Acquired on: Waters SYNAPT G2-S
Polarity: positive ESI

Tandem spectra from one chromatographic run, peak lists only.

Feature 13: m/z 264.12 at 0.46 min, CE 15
**above 33% of base peak** 80.9657; 117.0106; 125.9950; 147.9401; 156.9053; 159.9269; 167.9290; 172.8958; 174.8759; 183.9395; 190.8896; 190.9224; 203.8015; 230.9437

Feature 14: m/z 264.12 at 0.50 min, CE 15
**above 33% of base peak** 116.9628; 142.9340; 146.8578; 156.9545; 162.9202; 164.8998; 180.9019; 180.9167; 190.8470; 196.9003; 208.8576
**8-33%** 102.9450; 126.9461; 180.9278

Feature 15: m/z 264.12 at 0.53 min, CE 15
**above 33% of base peak** 98.9736; 116.9308; 134.8944; 134.9659; 135.9623; 136.8765; 142.9242; 144.9527; 146.9675; 152.9014; 154.9649; 157.9597; 165.9125; 174.8768

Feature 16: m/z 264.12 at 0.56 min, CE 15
**above 33% of base peak** 84.9401; 98.9760; 126.9927; 134.9925; 146.9016; 146.9829; 153.9491; 165.9231; 174.8788; 180.9139; 180.9196; 186.9379; 196.9362; 249.1432

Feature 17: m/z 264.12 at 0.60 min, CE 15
**above 33% of base peak** 94.9577; 108.9641; 117.9440; 118.9159; 130.8802; 152.9391; 158.8964; 172.9696; 175.9916; 180.9167; 181.8982; 186.9506; 192.8852; 205.0440

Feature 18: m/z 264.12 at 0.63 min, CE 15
**above 33% of base peak** 118.9196; 131.9339; 144.9570; 151.0076; 169.9472; 172.9699; 208.1351
**8-33%** 112.9883; 118.9646; 132.8808; 171.8773; 176.9076; 198.9347; 200.9256

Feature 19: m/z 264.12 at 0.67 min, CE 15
**above 33% of base peak** 112.9669; 118.9383; 134.9457; 140.9267; 140.9872; 143.9561; 146.8559; 151.9194; 162.9203; 162.9485; 174.9639; 176.9992; 208.8260; 226.9256

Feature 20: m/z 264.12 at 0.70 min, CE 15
**above 33% of base peak** 56.9624; 100.9485; 108.9621; 114.0987; 116.9879; 157.8934; 174.9350; 179.9062; 180.9187; 182.8962; 190.8766; 199.1328; 212.1298; 242.8687

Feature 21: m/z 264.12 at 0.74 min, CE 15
**above 33% of base peak** 121.9544; 128.8937; 128.9631; 129.0103; 132.0641; 144.9579; 146.0273; 170.8752; 174.8793; 175.0854; 184.9256; 199.9269; 200.9309; 212.9998

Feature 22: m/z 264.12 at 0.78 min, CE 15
**above 33% of base peak** 84.9599; 102.9436; 112.8971; 118.9640; 148.8775; 156.8913; 156.9026; 174.8746; 180.9140; 180.9198; 182.9363; 182.9684; 198.9304; 218.8626

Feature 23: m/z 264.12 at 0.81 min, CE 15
**above 33% of base peak** 101.9595; 132.9271; 142.9380; 142.9578; 144.9508; 155.9046; 166.9130; 174.8741; 174.8797; 176.8829; 198.8828; 198.9280; 205.8626; 254.8520

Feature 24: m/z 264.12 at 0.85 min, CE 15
**above 33% of base peak** 98.9753; 110.9564; 112.9230; 143.0268; 167.9232; 171.0231; 172.9534; 174.8765; 174.9270; 174.9381; 187.9410; 198.9301; 202.9978; 208.8380

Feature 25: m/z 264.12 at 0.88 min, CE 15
**above 33% of base peak** 116.0261; 128.9635; 142.9080; 147.8608; 148.1112; 152.9858; 156.9770; 163.9218; 175.9841; 182.9951; 193.9303; 200.9797; 206.8632; 210.9252

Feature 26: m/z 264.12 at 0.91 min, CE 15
**above 33% of base peak** 98.9776; 123.9717; 126.0826; 140.9628; 150.9398; 151.8871; 154.9025; 160.9202; 161.9733; 163.9554; 165.9414; 177.0472; 207.8555; 220.8893

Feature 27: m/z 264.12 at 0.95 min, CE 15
**above 33% of base peak** 98.9792; 116.9303; 116.9438; 122.0709; 130.8890; 138.9287; 149.9555; 165.9674; 174.8764; 178.9474; 202.9109; 204.9410; 204.9537; 210.9021

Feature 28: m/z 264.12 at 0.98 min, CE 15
**above 33% of base peak** 114.9934; 123.9072; 132.9043; 134.9912; 149.9154; 151.9356; 154.9567; 160.9143; 162.9551; 163.0018; 165.9876; 171.0198; 194.9300; 227.8957

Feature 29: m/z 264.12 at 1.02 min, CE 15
**above 33% of base peak** 68.9001; 82.9456; 106.9068; 112.9919; 134.9395; 134.9929; 146.9768; 152.9037; 167.0797; 175.0430; 189.7705; 192.9216; 198.2171; 235.1269

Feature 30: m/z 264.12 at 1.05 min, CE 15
**above 33% of base peak** 63.0955; 70.0003; 116.9303; 127.8912; 132.8804; 132.8996; 150.8788; 174.8502; 181.0872; 191.0810; 200.9633; 204.8599; 223.8682; 235.0770

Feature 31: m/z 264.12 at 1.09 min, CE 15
**above 33% of base peak** 62.0791; 97.9516; 112.9600; 235.9756
**8-33%** 66.9631; 102.1256; 112.0736; 126.8695; 131.1430; 146.1144; 172.1189; 176.0554; 185.8952; 245.8713

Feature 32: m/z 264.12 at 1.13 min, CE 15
**above 33% of base peak** 67.0946; 70.0233; 76.0359; 85.0951; 88.1194; 97.8835; 105.1399; 107.9182; 124.0894; 170.0926; 195.0147; 207.9617; 225.2475; 255.8788

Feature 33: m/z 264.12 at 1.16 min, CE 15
**above 33% of base peak** 106.9255; 113.8851; 134.9113; 164.9243; 164.9303; 165.1665; 200.0366
**8-33%** 81.0419; 94.0640; 113.0937; 164.8717; 179.1134; 252.9280; 254.8049

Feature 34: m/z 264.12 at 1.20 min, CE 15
**above 33% of base peak** 71.9456; 85.9942; 94.9947; 113.0679; 129.0721; 138.8679; 160.0025; 164.9251; 183.0424; 222.8122; 228.1521; 233.2730; 237.0444; 245.7845

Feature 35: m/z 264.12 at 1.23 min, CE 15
**above 33% of base peak** 132.0776; 135.8436; 136.0479; 152.0117; 179.0579; 256.7132
**8-33%** 53.9437; 79.0206; 82.9420; 109.9939; 116.8539; 159.9836; 192.7849; 198.0910

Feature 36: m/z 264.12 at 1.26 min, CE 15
**above 33% of base peak** 66.0354; 132.0748; 141.0517; 152.0095; 152.0127; 171.0604; 175.0088; 249.0869
**8-33%** 51.9574; 112.0913; 142.0094; 165.1805; 172.0632; 191.9184

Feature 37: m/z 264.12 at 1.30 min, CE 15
**above 33% of base peak** 115.0333; 115.0377; 152.0128; 154.0586; 164.9305; 171.0603; 178.9981; 232.7573
**8-33%** 108.9986; 133.8533; 199.0975; 217.8734; 248.7770; 256.0967

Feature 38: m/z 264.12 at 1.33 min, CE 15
**above 33% of base peak** 51.0142; 152.0030; 154.0463; 164.9285; 164.9328
**8-33%** 55.8943; 63.0962; 88.0753; 97.8697; 136.0310; 148.8689; 171.0574; 171.9704; 174.9178

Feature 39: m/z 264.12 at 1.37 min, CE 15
**above 33% of base peak** 115.0348; 136.0449; 164.9222; 164.9288; 171.0576; 171.0633
**8-33%** 109.9902; 134.0201; 162.1107; 165.1011; 172.0622; 179.9581; 211.0666; 248.0611

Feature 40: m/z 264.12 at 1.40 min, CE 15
**above 33% of base peak** 115.0357; 141.0510; 171.0616; 252.1114
**8-33%** 73.1069; 78.0501; 94.0108; 95.9274; 105.9391; 136.0478; 153.0178; 154.9704; 234.8858; 258.1894

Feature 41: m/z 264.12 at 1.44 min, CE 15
**above 33% of base peak** 120.0210; 136.0345; 136.9327; 152.0136; 164.9277; 171.0590; 172.0614; 176.9119; 196.0507
**8-33%** 94.0154; 94.1088; 115.0298; 217.0601; 247.9470

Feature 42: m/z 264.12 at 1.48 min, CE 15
**above 33% of base peak** 109.9915; 115.0362; 115.0398; 152.0110; 164.9275; 171.0623; 172.0649; 247.9447; 247.9517
**8-33%** 64.9008; 164.9225; 172.0502; 174.0026; 195.0429

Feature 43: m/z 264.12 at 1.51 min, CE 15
**above 33% of base peak** 115.0352; 164.9283; 167.9851; 171.0591
**8-33%** 96.9461; 134.8914; 152.0107; 164.9828; 172.0664; 187.9148; 196.8931; 219.9556; 229.9367; 247.9494

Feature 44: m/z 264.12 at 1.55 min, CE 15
**above 33% of base peak** 164.9298; 167.9830; 171.0603
**8-33%** 96.0080; 97.0216; 115.0369; 116.0386; 116.9634; 143.0233; 164.9214; 176.8978; 229.9440; 245.8721; 247.9483

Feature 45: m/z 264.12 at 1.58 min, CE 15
**above 33% of base peak** 52.9767; 103.9594; 115.0373; 152.9034; 164.9246; 164.9300; 171.0599; 172.0076; 191.0432; 229.9354; 247.9468; 251.1598
**8-33%** 116.9782; 144.9780

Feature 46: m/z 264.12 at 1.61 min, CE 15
**above 33% of base peak** 115.0341; 121.1061; 126.0069; 136.9311; 137.9422; 158.9004; 159.0201; 164.0645; 164.9290; 171.0564; 171.0630; 173.0378; 203.0741; 205.8535

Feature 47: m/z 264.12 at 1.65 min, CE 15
**above 33% of base peak** 101.0165; 136.0355; 164.9275; 171.0573; 173.0374; 174.8771; 202.9094
**8-33%** 62.9813; 138.9120; 144.9521; 152.9907; 174.0083; 184.8968; 212.9989

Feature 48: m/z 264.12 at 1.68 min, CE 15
**above 33% of base peak** 115.0361; 171.0613
**8-33%** 97.0167; 99.0114; 112.9896; 115.0052; 131.0380; 136.9301; 161.1218; 164.9270; 172.0618; 173.0355; 222.2066
**below 8%** 134.8868

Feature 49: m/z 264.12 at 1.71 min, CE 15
**above 33% of base peak** 115.0351; 171.0608
**8-33%** 97.0121; 99.0014; 113.0171; 117.0113; 143.0271; 172.0644; 173.0373
**below 8%** 87.0019; 105.0119; 131.0265; 133.0327; 217.0658

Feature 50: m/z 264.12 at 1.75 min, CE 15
**above 33% of base peak** 113.0160; 171.0602; 173.0370; 191.0461
**8-33%** 85.0132; 87.0019; 97.0138; 98.9989; 101.0165; 105.0117; 115.0351; 117.0112; 143.0289; 171.0479

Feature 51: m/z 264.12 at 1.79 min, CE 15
**above 33% of base peak** 143.0268; 173.0366
**8-33%** 87.0019; 99.0008; 101.0168; 113.0162; 117.0114; 171.0468; 191.0484; 229.0647
**below 8%** 99.0101; 105.0140; 115.0239; 115.0345

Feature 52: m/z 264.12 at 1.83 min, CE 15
**above 33% of base peak** 87.0002; 101.0174; 113.0167; 117.0120; 143.0268; 171.0489; 173.0367; 191.0470
**8-33%** 99.0004; 114.9949; 115.0215; 131.0271; 174.0383; 217.0658

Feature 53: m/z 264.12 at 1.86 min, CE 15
**above 33% of base peak** 87.0011; 113.0142; 117.0121; 143.0264; 161.0365; 173.0378
**8-33%** 99.0013; 105.0103; 119.0240; 125.0163; 171.0574; 173.0298; 217.0609; 229.0618

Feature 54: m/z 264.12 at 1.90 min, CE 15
**above 33% of base peak** 87.0012; 99.0003; 101.0157; 105.0116; 113.0173; 114.9935; 117.0118; 131.0283; 143.0262; 173.0357
**8-33%** 125.0174; 135.0208; 152.0127; 191.0462

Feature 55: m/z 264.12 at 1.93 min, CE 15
**above 33% of base peak** 87.0015; 99.0000; 101.0162; 105.0112; 113.0166; 117.0114; 143.0262; 173.0356
**8-33%** 114.9956; 119.0284; 120.9521; 125.0157; 154.0448; 217.0599

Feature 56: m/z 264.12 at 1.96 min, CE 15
**above 33% of base peak** 99.0016; 101.0173; 117.0107; 143.0258; 173.0359
**8-33%** 87.0010; 113.0150; 114.9970; 152.0159; 154.0430; 171.0201; 174.0388; 191.0476; 217.0627

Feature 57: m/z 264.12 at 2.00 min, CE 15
**above 33% of base peak** 101.0160; 117.0120; 173.0359
**8-33%** 87.0029; 113.0169; 114.9966; 115.0239; 131.0244; 135.0225; 143.0263; 146.9723; 159.0235; 191.0454; 217.0606

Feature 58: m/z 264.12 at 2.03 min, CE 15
**above 33% of base peak** 101.0168; 113.0163; 117.0113; 143.0277; 173.0378
**8-33%** 87.0015; 99.0002; 102.9952; 114.9942; 133.0078; 135.0213; 141.0135; 161.0383; 174.9608

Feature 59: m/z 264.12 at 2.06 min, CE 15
**above 33% of base peak** 87.0014; 117.0119; 143.0276; 173.0372
**8-33%** 97.0128; 99.0014; 101.0158; 102.9962; 105.0124; 113.0159; 115.0221; 118.9184; 141.0138; 171.0484

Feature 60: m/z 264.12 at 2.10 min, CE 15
**above 33% of base peak** 87.0003; 101.0179; 113.0176; 117.0124; 173.0360
**8-33%** 99.0017; 102.9964; 105.0119; 117.0087; 120.9526; 131.0292; 136.0336; 143.0262; 147.0237

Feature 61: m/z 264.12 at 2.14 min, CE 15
**above 33% of base peak** 87.0005; 101.0160; 105.0115; 113.0156; 117.0112; 120.9528; 129.0128; 143.0275; 173.0361
**8-33%** 102.9426; 102.9970; 131.0282; 161.0373; 191.0495

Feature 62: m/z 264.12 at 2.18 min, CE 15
**above 33% of base peak** 86.9993; 97.0116; 98.9999; 101.0159; 105.0112; 117.0119; 120.9529; 129.0113; 143.0285; 161.0395; 173.0380
**8-33%** 113.0153; 147.0217; 159.0232

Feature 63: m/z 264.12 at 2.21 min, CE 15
**above 33% of base peak** 87.0012; 101.0163; 105.0123; 113.0145; 114.9958; 117.0108; 129.0124; 173.0375
**8-33%** 99.0014; 102.9958; 115.0218; 135.0233; 143.0257; 205.0592

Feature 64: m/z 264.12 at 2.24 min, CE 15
**above 33% of base peak** 87.0009; 101.0172; 117.0117; 143.0273; 159.0213
**8-33%** 102.9435; 105.0104; 114.9969; 120.9534; 127.0341; 129.0127; 138.9644; 146.9695; 173.0374

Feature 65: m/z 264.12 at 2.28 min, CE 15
**above 33% of base peak** 60.9849; 86.9996; 90.9991; 101.0173; 105.0103; 113.0145; 115.0229; 117.0127; 143.0305; 153.0393; 159.0219
**8-33%** 118.9219; 130.8978; 135.0214

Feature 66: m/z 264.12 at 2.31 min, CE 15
**above 33% of base peak** 87.0007; 101.0152; 101.0185; 115.0220; 117.0108; 129.0121; 135.0231; 141.0117; 143.0259; 161.0342
**8-33%** 99.0004; 120.9515; 131.0283; 178.0372

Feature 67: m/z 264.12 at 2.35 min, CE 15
**above 33% of base peak** 87.0006; 97.0114; 99.0014; 101.0167; 102.9944; 105.0124; 117.0120; 120.9518; 129.0103; 143.0272; 145.0417; 173.0352
**8-33%** 113.0153; 161.0396

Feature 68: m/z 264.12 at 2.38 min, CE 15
**above 33% of base peak** 101.0168; 117.0119; 143.0259; 159.0219
**8-33%** 87.0015; 99.0004; 102.9945; 102.9988; 113.0178; 120.9527; 127.0293; 129.0113; 153.0366; 173.0370

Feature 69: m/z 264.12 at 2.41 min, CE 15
**above 33% of base peak** 87.0016; 97.0122; 101.0167; 102.9972; 117.0116; 120.9520; 129.0109; 143.0274; 159.0207; 177.0319
**8-33%** 99.0098; 102.9419; 171.0199; 187.0424

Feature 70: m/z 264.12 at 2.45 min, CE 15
**above 33% of base peak** 87.0007; 97.0126; 99.0001; 101.0167; 117.0111; 143.0262; 159.0213; 173.0360
**8-33%** 102.9946; 111.0296; 120.9505; 129.0121; 131.0282; 192.9703

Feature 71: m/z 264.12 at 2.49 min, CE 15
**above 33% of base peak** 87.0015; 97.0112; 101.0165; 113.0162; 114.9970; 115.0237; 117.0115; 117.0146; 120.9523; 129.0106; 143.0261; 159.0199; 173.0347; 173.0405

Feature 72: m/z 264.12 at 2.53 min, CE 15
**above 33% of base peak** 87.0012; 101.0164; 117.0117; 143.0262; 173.0368
**8-33%** 85.0131; 97.0109; 102.9437; 102.9956; 105.0108; 113.0169; 120.9530; 129.0119; 159.0214

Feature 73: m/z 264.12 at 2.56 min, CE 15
**above 33% of base peak** 97.0114; 99.0010; 102.9968; 117.0111; 143.0267; 187.0430
**8-33%** 87.0003; 101.0146; 105.0104; 114.9956; 129.0116; 159.0199; 161.0383; 173.0361

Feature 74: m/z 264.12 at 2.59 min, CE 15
**above 33% of base peak** 87.0009; 101.0165; 117.0110; 129.0110; 135.0224; 143.0288; 153.0392; 159.0217; 173.0376
**8-33%** 98.9996; 105.0113; 114.9960; 115.0237; 175.0766

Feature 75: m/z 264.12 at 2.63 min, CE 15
**above 33% of base peak** 97.0126; 99.0004; 101.0162; 117.0117; 143.0260
**8-33%** 87.0019; 99.0099; 102.9964; 113.0175; 114.9957; 129.0076; 129.0123; 135.0225; 187.0417

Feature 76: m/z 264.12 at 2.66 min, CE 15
**above 33% of base peak** 101.0157; 117.0113; 129.0108; 143.0277
**8-33%** 97.0112; 97.0148; 99.0014; 102.9964; 105.0098; 115.0217; 127.0204; 165.0924; 173.0365; 177.0312

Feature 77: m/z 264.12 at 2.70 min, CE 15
**above 33% of base peak** 87.0013; 99.0010; 102.9937; 135.0228; 143.0261; 152.8998; 158.9291; 174.8745; 175.8867; 185.9163; 194.8663; 203.0056; 247.0708; 249.0797

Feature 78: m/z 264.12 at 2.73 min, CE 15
**above 33% of base peak** 87.0013; 98.9748; 99.0023; 102.9960; 125.0151; 129.0107; 144.8910; 144.9296; 151.9393; 162.9625; 173.0395; 180.9230; 192.8864; 202.9150

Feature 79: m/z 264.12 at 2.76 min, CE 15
**above 33% of base peak** 85.0122; 97.0115; 101.0160; 117.0120; 132.9962; 134.9932; 141.9626; 153.0380; 172.9548; 174.9290; 175.0435; 193.0973; 205.8500; 230.8234

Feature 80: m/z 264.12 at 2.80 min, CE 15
**above 33% of base peak** 99.0018; 101.0175; 174.9591; 239.8569
**8-33%** 82.9980; 126.9803; 130.8852; 136.0363; 143.0277; 156.9925; 179.9033; 191.9926; 192.8901; 211.9512

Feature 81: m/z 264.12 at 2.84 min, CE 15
**above 33% of base peak** 96.9915; 118.9194; 131.0011; 131.9569; 135.0221; 136.9284; 137.9807; 152.8933; 155.0368; 159.0233; 173.0396; 180.9020; 197.9011; 202.9489

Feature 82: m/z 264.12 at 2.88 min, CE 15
**above 33% of base peak** 115.0237; 118.9168; 122.9662; 130.9019; 142.9577; 143.9510; 144.9299; 145.9048; 155.9176; 172.9691; 174.8717; 174.8768; 188.8914; 247.0152

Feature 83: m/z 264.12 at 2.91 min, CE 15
**above 33% of base peak** 88.9521; 114.9976; 115.0250; 131.0020; 146.0402; 154.0455; 158.8831; 159.0460; 163.0307; 174.8747; 185.9023; 189.0417; 198.1548; 257.2353

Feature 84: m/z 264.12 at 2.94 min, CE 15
**above 33% of base peak** 114.9962; 120.9413; 133.0307; 134.9982; 154.0448; 155.9677; 160.8999; 165.9727; 173.1677; 186.9079; 203.9033; 208.8475; 211.1581; 226.8730

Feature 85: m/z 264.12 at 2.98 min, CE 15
**above 33% of base peak** 79.0055; 116.0269; 117.0106; 129.0104; 136.0362; 152.9355; 154.0442; 159.0214; 159.9263; 161.9075; 172.9704; 174.8755; 180.9308; 194.8479

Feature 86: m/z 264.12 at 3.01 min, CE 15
**above 33% of base peak** 93.0207; 116.9391; 134.8939; 134.9382; 142.9587; 146.9682; 152.9862; 153.0377; 172.8732; 172.9462; 205.8595; 231.0198; 233.2456; 235.9218

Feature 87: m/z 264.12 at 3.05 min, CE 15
**above 33% of base peak** 134.9929; 143.0287; 153.0379; 174.1519; 174.8722; 174.8762; 183.9486; 252.8318
**8-33%** 105.0117; 118.9201; 164.8718; 172.9586; 173.0372; 182.9135

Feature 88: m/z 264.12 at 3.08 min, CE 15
**above 33% of base peak** 98.9750; 118.9207; 143.0255; 146.9245; 171.9293; 180.8880; 181.0037; 185.9962; 188.8499; 192.8872; 193.8962; 202.9364; 206.8558; 248.0588

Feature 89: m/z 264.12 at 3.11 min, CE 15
**above 33% of base peak** 112.9891; 118.9196; 121.9528; 125.9260; 128.9066; 129.9403; 131.0263; 143.9521; 147.9540; 152.8764; 160.9164; 163.9170; 174.8803; 198.9189

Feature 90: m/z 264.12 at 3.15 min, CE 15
**above 33% of base peak** 84.9701; 92.8793; 103.9324; 130.9613; 155.0874; 171.0495; 172.8895; 174.8771; 176.9086; 180.9384; 181.9647; 189.8954; 204.8897; 207.8816

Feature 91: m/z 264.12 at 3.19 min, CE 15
**above 33% of base peak** 82.9777; 118.9214; 141.0091; 146.9800; 154.0434; 167.9314; 169.9101; 172.9595; 172.9674; 174.8748; 181.0195; 185.9210; 200.1464; 256.9371

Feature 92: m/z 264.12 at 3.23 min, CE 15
**above 33% of base peak** 99.9773; 116.9419; 117.9415; 118.9194; 146.9348; 151.9354; 153.9521; 154.0455; 173.0440; 174.8755; 176.0263; 188.8849; 208.8577; 226.8894

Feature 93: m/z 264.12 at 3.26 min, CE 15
**above 33% of base peak** 101.0165; 114.9582; 114.9965; 116.9184; 134.9935; 144.9428; 149.0264; 154.0475; 163.8908; 168.9003; 184.9977; 191.9231; 192.9199; 258.8512

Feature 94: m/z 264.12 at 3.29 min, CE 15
**above 33% of base peak** 99.1357; 114.9981; 118.9182; 122.9772; 124.0189; 126.9507; 135.0899; 144.9543; 159.0220; 175.0425; 182.9108; 190.8479; 231.8629; 242.9494

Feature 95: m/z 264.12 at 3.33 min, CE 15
**above 33% of base peak** 86.9999; 98.9768; 101.9788; 132.0691; 134.9921; 142.9223; 143.8978; 155.9035; 157.0041; 166.8656; 174.8741; 187.9983; 188.0460; 240.8922

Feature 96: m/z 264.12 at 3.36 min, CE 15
**above 33% of base peak** 118.9175; 134.9908; 136.0322; 150.8760; 154.0467; 169.9272; 171.0202; 172.9556; 178.9437; 189.9134
**8-33%** 102.9617; 110.9540; 178.8648; 198.9375

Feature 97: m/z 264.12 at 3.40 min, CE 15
**above 33% of base peak** 115.0217; 118.9212; 133.0074; 133.0995; 137.0590; 143.9299; 153.9111; 164.9484; 165.8955; 173.9679; 174.8736; 184.9365; 191.8898; 241.8952

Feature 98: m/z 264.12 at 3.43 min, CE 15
**above 33% of base peak** 100.9639; 101.0171; 114.9371; 118.9182; 129.0087; 134.9902; 152.8985; 152.9038; 153.9240; 171.9627; 174.8776; 194.8662; 206.9371; 208.8613

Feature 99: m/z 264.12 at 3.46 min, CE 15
**above 33% of base peak** 68.9629; 86.9496; 100.9546; 115.0259; 145.1207; 152.9870; 165.9459; 172.9981; 181.9093; 187.9813; 192.0561; 212.9165; 247.0666; 251.1554

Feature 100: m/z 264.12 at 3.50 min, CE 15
**above 33% of base peak** 118.9218; 129.0135; 141.9415; 151.9666; 152.9343; 158.9480; 165.8984; 171.0229; 174.8751; 182.9297; 184.9812; 186.8741; 216.8442; 260.8438

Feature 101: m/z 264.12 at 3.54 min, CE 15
**above 33% of base peak** 97.0153; 100.9530; 117.0134; 136.9902; 143.8810; 147.9683; 155.9243; 156.9771; 159.0255; 171.0199; 174.8780; 200.9088
**8-33%** 176.9423; 177.9192

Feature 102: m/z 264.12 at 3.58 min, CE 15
**above 33% of base peak** 60.9841; 117.9352; 118.9211; 128.9607; 132.9071; 145.9171; 161.9397; 163.9367; 172.9688; 174.8772; 182.8845; 192.9916; 201.9170; 250.8660

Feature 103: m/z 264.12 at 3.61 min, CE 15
**above 33% of base peak** 81.0715; 85.0112; 100.9780; 101.0420; 124.9215; 136.1133; 143.9997; 166.8956; 172.9578; 174.9884; 175.9425; 218.8975; 224.9187; 248.0304
